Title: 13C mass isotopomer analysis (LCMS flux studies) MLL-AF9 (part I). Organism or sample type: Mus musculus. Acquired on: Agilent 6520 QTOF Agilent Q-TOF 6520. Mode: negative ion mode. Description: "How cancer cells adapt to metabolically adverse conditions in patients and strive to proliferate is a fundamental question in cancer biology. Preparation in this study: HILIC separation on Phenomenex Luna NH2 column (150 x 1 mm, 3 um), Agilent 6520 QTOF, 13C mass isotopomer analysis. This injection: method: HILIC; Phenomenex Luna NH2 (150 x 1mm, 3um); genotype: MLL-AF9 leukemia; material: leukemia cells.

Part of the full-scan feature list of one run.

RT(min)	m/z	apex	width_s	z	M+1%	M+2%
29.58	327.031	6.5e3	314	-	-	-
29.68	788.544	7.8e4	57	1	49	-
29.71	389.308	2.2e4	74	1	31	-
29.73	790.550	1.1e4	65	-	-	-
29.75	365.263	9.3e3	52	-	-	-
29.83	794.547	2.6e4	163	-	-	-
29.83	833.284	9.5e3	45	-	-	-
29.86	818.591	8.9e3	157	-	-	-
29.88	829.285	6.0e4	41	1	65	66
29.88	795.550	1.4e4	167	-	-	-
29.88	793.308	6.5e3	44	1	71	42
29.98	796.547	1.2e4	170	-	-	-
30.03	744.554	7.9e3	220	-	-	-
30.11	465.136	6.9e3	26	1	40	19
30.15	249.030	6.7e3	8	-	-	-
30.21	996.012	1.1e4	4	1	27	-
30.38	698.512	4.9e4	135	1	57	-
30.43	889.252	8.6e3	75	-	-	-
30.45	701.512	1.7e4	250	1	43	-
30.56	891.251	6.5e3	75	-	-	-
30.56	890.253	6.3e3	75	-	-	-
30.59	724.523	1.5e4	217	1	53	24
30.64	700.515	1.0e4	185	-	-	-
31.13	525.319	5.9e3	74	1	40	46
31.29	516.281	7.7e3	72	-	-	-
31.36	517.277	9.9e3	78	1	40	-
31.41	515.280	1.9e4	76	-	-	-
31.53	820.564	3.0e4	122	-	-	-
31.64	822.566	1.4e4	115	1	45	-
31.69	821.571	1.5e4	118	-	-	-
31.91	1023.362	8.6e3	87	1	81	82
32.71	754.551	8.5e3	135	-	-	-
32.89	716.522	1.4e4	109	-	-	-
33.08	717.526	6.9e3	105	-	-	-
33.08	249.030	5.6e3	9	-	-	-
33.24	890.639	6.8e3	100	-	-	-
33.31	766.538	6.0e4	100	1	47	14
33.94	249.030	5.5e3	41	-	-	-
